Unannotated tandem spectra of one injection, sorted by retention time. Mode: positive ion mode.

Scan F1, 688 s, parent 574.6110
# M/Z	Rel. Int.
103.015	4
117.108	4
124.109	8
135.140	4
148.154	8
156.162	5
189.195	4
208.165	4
247.168	4
247.244	4
250.288	4
272.298	4
291.273	7
302.196	4
309.994	4
374.298	4
424.146	4
429.345	4
500.512	5
527.570	4
532.100	4
549.421	4
556.618	4
566.452	5
571.596	6
572.609	10
572.673	9
574.612	100

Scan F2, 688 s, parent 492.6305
# M/Z	Rel. Int.
98.120	50
109.117	61
123.135	63
124.107	56
125.156	85
128.138	48
135.034	46
177.144	53
182.035	57
243.206	70
252.311	50
253.288	48
269.820	53
270.327	100
284.342	49
310.362	52
323.666	47
331.281	49
348.255	53
349.055	48
365.261	53
371.308	48
377.258	48
447.387	68
489.389	55
489.446	51
490.384	62
490.681	63

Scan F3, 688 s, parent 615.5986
# M/Z	Rel. Int.
88.948	11
112.141	15
121.120	12
122.117	11
124.106	14
125.114	11
135.135	11
151.173	14
177.204	16
250.014	16
264.312	16
271.331	12
277.178	12
287.290	11
311.339	12
312.336	11
313.330	21
341.361	35
342.363	12
361.404	11
574.597	21
596.715	21
599.680	13
612.633	21
612.673	20
613.674	16
613.740	19
615.600	100

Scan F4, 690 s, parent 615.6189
# M/Z	Rel. Int.
97.119	14
109.121	11
111.140	13
124.140	11
132.132	9
140.182	11
152.117	11
153.112	10
156.112	11
217.238	10
227.243	10
264.320	26
265.326	10
267.321	9
295.334	11
313.331	22
314.340	10
335.303	11
341.375	16
343.378	10
356.377	9
362.309	9
403.441	11
574.617	9
612.772	10
613.674	15
613.762	24
615.617	100

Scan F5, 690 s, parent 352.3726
# M/Z	Rel. Int.
121.089	10
124.113	11
135.140	14
136.142	9
139.102	12
149.160	12
168.203	12
178.029	18
184.109	11
189.125	9
198.947	13
229.192	7
231.164	7
252.136	9
255.214	13
274.902	9
285.198	18
289.264	7
296.206	9
309.235	8
309.301	9
318.377	13
328.012	7
335.733	6
350.405	8
352.374	100

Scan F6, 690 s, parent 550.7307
# M/Z	Rel. Int.
111.141	4
228.276	3
250.302	12
252.318	15
256.313	7
264.319	100
265.325	15
270.333	6
278.312	3
278.341	7
280.321	5
282.333	18
283.311	4
284.352	9
315.238	3
325.349	3
335.296	3
337.268	3
354.406	3
438.362	3
506.661	6
507.527	4
532.652	3
533.658	7
534.670	5
547.681	3
548.220	3
550.738	16

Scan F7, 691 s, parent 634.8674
# M/Z	Rel. Int.
95.109	7
111.145	6
131.117	6
200.153	6
236.171	6
250.307	10
263.296	11
264.332	100
265.333	25
282.342	29
283.351	8
318.380	6
337.352	11
339.367	12
340.374	6
378.446	6
495.554	13
496.564	7
589.754	6
596.580	6
601.658	16
602.653	8
614.825	6
619.742	9
631.749	6
632.668	6
632.761	14
634.863	24

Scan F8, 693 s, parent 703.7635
# M/Z	Rel. Int.
56.989	7
124.133	7
133.122	15
160.171	6
165.102	6
172.052	6
184.122	100
185.126	6
186.134	5
210.148	8
211.198	5
217.127	6
221.194	6
235.190	6
241.238	5
283.342	6
328.275	6
335.306	8
355.160	6
416.454	6
466.659	20
480.586	6
491.451	6
539.467	7
683.912	6
699.767	6
700.842	6
701.805	13

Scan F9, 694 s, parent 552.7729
# M/Z	Rel. Int.
146.153	17
156.885	15
243.233	15
283.354	45
284.271	18
311.387	66
312.385	18
464.661	62
466.668	22
482.702	16
492.693	45
496.693	17
502.690	17
507.722	15
532.707	29
533.699	16
534.720	29
535.727	29
549.783	19
550.795	100
551.259	19
552.773	74

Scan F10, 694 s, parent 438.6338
# M/Z	Rel. Int.
95.112	65
97.108	84
149.170	61
154.130	75
155.117	56
155.151	57
156.186	100
166.213	90
167.170	77
168.190	53
184.219	92
219.166	63
251.112	59
253.221	62
281.272	75
295.242	54
311.343	56
315.284	57
370.363	58
372.689	66
390.361	71
420.514	52

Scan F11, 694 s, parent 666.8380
# M/Z	Rel. Int.
121.134	33
133.123	36
135.156	40
143.979	43
165.207	42
166.149	32
181.215	33
183.156	38
215.199	36
217.196	44
224.228	35
266.328	43
271.329	33
288.351	33
335.294	33
409.370	34
466.677	100
466.716	36
467.677	38
510.712	68
511.712	49
523.777	38
539.743	64
629.786	42
630.808	53
630.859	34
652.812	41
664.930	35

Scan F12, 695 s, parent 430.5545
# M/Z	Rel. Int.
95.089	54
111.125	61
124.121	68
132.136	100
133.159	54
135.103	48
159.153	55
161.062	63
163.191	53
166.145	45
174.176	54
183.090	61
230.204	34
247.199	47
258.158	34
261.327	39
279.235	40
282.293	54
301.260	55
315.280	31
316.330	31
322.159	54
369.322	41
370.220	55
371.342	36
387.414	61
389.397	42
428.441	39

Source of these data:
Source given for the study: Pseudomonas aeruginosa group
Instrument: maXis
Setting: pH 7.5
Material: sputum culture in artificial CF medium
Data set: WinCF pH Experiments
